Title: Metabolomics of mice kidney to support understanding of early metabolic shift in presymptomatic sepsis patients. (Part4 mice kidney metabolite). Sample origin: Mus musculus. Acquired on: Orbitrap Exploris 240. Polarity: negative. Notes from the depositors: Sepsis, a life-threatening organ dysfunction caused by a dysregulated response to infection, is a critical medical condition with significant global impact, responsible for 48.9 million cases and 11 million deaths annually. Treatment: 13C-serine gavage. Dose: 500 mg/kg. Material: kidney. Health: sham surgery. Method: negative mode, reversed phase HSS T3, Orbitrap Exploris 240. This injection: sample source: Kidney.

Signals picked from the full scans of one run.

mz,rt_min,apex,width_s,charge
304.869,2.34,2.3e5,13,1
510.005,2.34,2.3e5,3,-
160.842,2.34,2.2e5,5,-
274.906,2.34,2.2e5,4,-
162.839,2.34,2.1e5,5,-
385.983,2.34,2.0e5,3,-
134.865,2.34,1.9e5,6,-
155.874,2.34,1.7e5,5,-
352.022,2.34,1.5e5,3,-
336.992,2.34,1.5e5,4,-
463.999,2.34,1.5e5,3,1
232.931,2.34,1.5e5,5,1
233.953,2.34,1.5e5,3,-
326.964,2.34,1.4e5,4,-
308.885,2.34,1.4e5,4,-
310.882,2.34,1.4e5,4,-
301.982,2.34,1.3e5,4,1
283.946,2.34,1.3e5,4,-
290.987,2.34,1.3e5,4,-
614.838,2.34,1.2e5,4,1
273.917,2.34,1.2e5,3,-
238.948,2.34,1.1e5,4,-
223.924,2.34,1.1e5,4,-
284.934,2.34,1.0e5,4,-
338.972,2.34,1.0e5,4,-
350.924,2.34,9.7e4,4,-
188.941,2.34,9.5e4,6,1
406.959,2.34,9.5e4,4,-
405.899,2.34,8.3e4,3,-
387.979,2.34,7.9e4,3,-
305.944,2.34,7.4e4,4,-
164.836,2.34,7.0e4,5,-
126.881,2.34,7.0e4,7,-
499.976,2.34,6.9e4,3,-
394.016,2.34,6.8e4,3,-
290.971,2.34,6.6e4,4,-
229.937,2.34,6.2e4,6,-
309.956,2.34,5.9e4,4,-
264.013,2.34,5.1e4,3,-
339.839,2.34,5.1e4,4,-
228.919,2.34,4.7e4,4,-
183.848,2.34,4.7e4,5,-
157.872,2.36,1.5e5,4,-
158.908,2.36,7.9e4,8,-
102.934,2.36,7.3e4,7,-
172.830,2.36,4.8e4,15,-
170.833,2.37,8.0e4,16,-
168.836,2.37,5.9e4,8,-
295.903,2.39,9.5e4,4,-
305.932,2.39,7.7e4,5,1
287.871,2.39,6.0e4,4,-
277.842,2.39,5.3e4,4,-
277.937,2.39,4.8e4,4,-
129.936,2.41,4.0e5,4,-
116.929,2.41,3.6e5,7,-
144.923,2.41,2.5e5,3,-
201.957,2.41,1.4e5,3,-
101.934,2.41,1.3e5,3,-
85.947,2.41,1.3e5,4,-
119.908,2.41,1.2e5,3,-
285.874,2.41,1.0e5,4,-
115.921,2.41,9.9e4,3,-
115.004,2.41,8.9e4,4,-
99.926,2.41,8.9e4,3,-
134.895,2.41,8.7e4,3,-
157.968,2.41,7.8e4,3,-
275.845,2.41,6.4e4,4,-
71.014,2.41,6.2e4,4,-
130.936,2.41,5.6e4,3,-
163.897,2.41,5.5e4,3,-
173.962,2.41,5.4e4,3,-
243.968,2.41,5.2e4,2,-
235.076,2.41,4.7e4,4,-
272.173,2.42,6.8e4,4,-
248.903,2.45,7.8e4,17,-
102.949,2.48,2.9e5,8,-
180.900,2.48,1.2e5,26,-
102.934,2.48,7.7e4,9,-
656.715,2.48,5.9e4,13,-
132.868,2.49,3.1e5,6,-
134.865,2.49,2.4e5,6,-
155.874,2.49,2.3e5,6,-
258.182,2.49,1.5e5,5,1
136.863,2.49,1.1e5,6,-
239.903,2.49,9.4e4,122,-
134.988,2.49,8.6e4,120,-
136.910,2.49,7.3e4,22,-
172.868,2.49,5.9e4,11,-
256.955,2.49,4.9e4,31,-
219.845,2.50,2.3e5,29,-
229.874,2.50,2.0e5,17,-
157.872,2.50,1.5e5,6,-
221.842,2.50,1.5e5,34,-
231.871,2.50,7.5e4,22,-
161.850,2.51,3.6e5,9,-
197.808,2.51,2.6e5,9,-
195.811,2.51,2.2e5,8,-
165.844,2.51,1.3e5,9,-
228.846,2.51,1.2e5,9,-
223.902,2.51,1.2e5,16,-
143.884,2.51,1.2e5,11,-
199.805,2.51,1.0e5,9,-
179.842,2.51,5.3e4,15,-
203.844,2.51,5.1e4,9,-
163.847,2.52,3.7e5,9,-
187.874,2.52,2.3e5,14,-
213.873,2.52,1.5e5,14,-
283.856,2.52,9.0e4,14,-
230.843,2.52,7.8e4,10,-
145.881,2.52,7.3e4,11,-
177.845,2.52,5.3e4,15,-
162.893,2.52,5.0e4,36,-
210.879,2.54,8.3e4,10,-
169.907,2.54,6.5e4,17,-
285.853,2.54,5.8e4,10,-
157.863,2.54,4.9e4,16,-
189.871,2.55,1.7e5,14,-
153.913,2.55,1.4e5,17,-
123.878,2.55,1.2e5,12,-
148.879,2.55,1.2e5,25,-
116.929,2.56,2.7e5,22,-
238.875,2.56,1.5e5,15,-
85.947,2.56,1.1e5,6,-
265.890,2.56,9.9e4,16,-
119.908,2.56,7.6e4,6,-
220.909,2.56,5.4e4,16,-
173.926,2.57,1.4e5,7,-
293.885,2.57,1.1e5,15,-
240.872,2.57,6.0e4,15,-
242.887,2.57,5.0e4,15,-
252.916,2.59,6.8e4,7,-
298.906,2.62,3.7e5,6,1
311.883,2.62,1.2e5,6,-
210.907,2.62,1.1e5,5,-
257.819,2.62,9.6e4,31,-
330.916,2.62,8.6e4,6,-
260.934,2.62,8.1e4,6,-
373.890,2.62,8.0e4,6,-
102.934,2.62,7.3e4,6,-
410.922,2.62,6.1e4,4,-
212.973,2.62,5.4e4,6,-
548.824,2.62,5.3e4,5,-
228.968,2.63,3.9e5,6,1
218.939,2.63,3.8e5,6,1
381.943,2.63,3.7e5,4,1
132.868,2.63,3.4e5,5,-
292.871,2.63,3.4e5,5,1
134.865,2.63,3.1e5,4,-
217.931,2.63,2.9e5,4,-
102.949,2.63,2.7e5,3,-
227.960,2.63,2.1e5,5,-
256.894,2.63,2.0e5,5,-
155.874,2.63,1.8e5,6,-
208.910,2.63,1.7e5,6,-
262.015,2.63,1.7e5,5,1
210.958,2.63,1.6e5,6,-
244.963,2.63,1.5e5,6,1
275.906,2.63,1.5e5,5,-
348.888,2.63,1.4e5,5,1
234.934,2.63,1.4e5,6,-
439.032,2.63,1.4e5,3,1
290.010,2.63,1.3e5,5,1
385.891,2.63,1.3e5,5,-
312.911,2.63,1.2e5,4,-
250.905,2.63,1.2e5,5,-
136.863,2.63,1.2e5,4,-
244.004,2.63,1.0e5,5,-
157.872,2.63,1.0e5,6,-
219.928,2.63,9.3e4,4,-
253.908,2.63,8.6e4,3,-
286.882,2.63,7.6e4,5,-
322.940,2.63,6.9e4,5,-
313.880,2.63,6.7e4,6,-
225.934,2.63,5.6e4,4,-
343.970,2.63,5.1e4,3,-
270.962,2.63,4.9e4,5,-
277.903,2.63,4.9e4,5,-
268.963,2.63,4.9e4,5,-
255.905,2.63,4.8e4,4,-
340.945,2.63,4.7e4,7,-
302.136,2.64,1.3e5,5,-
243.062,2.64,7.3e4,5,-
270.911,2.66,5.5e4,6,-
256.963,2.67,9.4e4,7,-
125.899,2.69,5.4e4,35,-
157.863,2.70,5.3e4,11,-
102.934,2.72,7.3e4,4,-
102.949,2.73,2.4e5,7,-
237.930,2.73,5.4e4,10,-
293.885,2.74,1.2e5,11,-
303.913,2.74,1.0e5,10,-
275.918,2.74,9.8e4,10,-
129.867,2.75,1.7e5,7,-
265.890,2.75,1.1e5,10,-
252.916,2.75,7.2e4,10,-
122.894,2.75,5.6e4,10,-
242.887,2.76,6.5e4,10,-
267.146,2.78,1.0e5,5,-
156.030,2.79,7.2e4,5,-
102.934,2.82,7.3e4,11,-
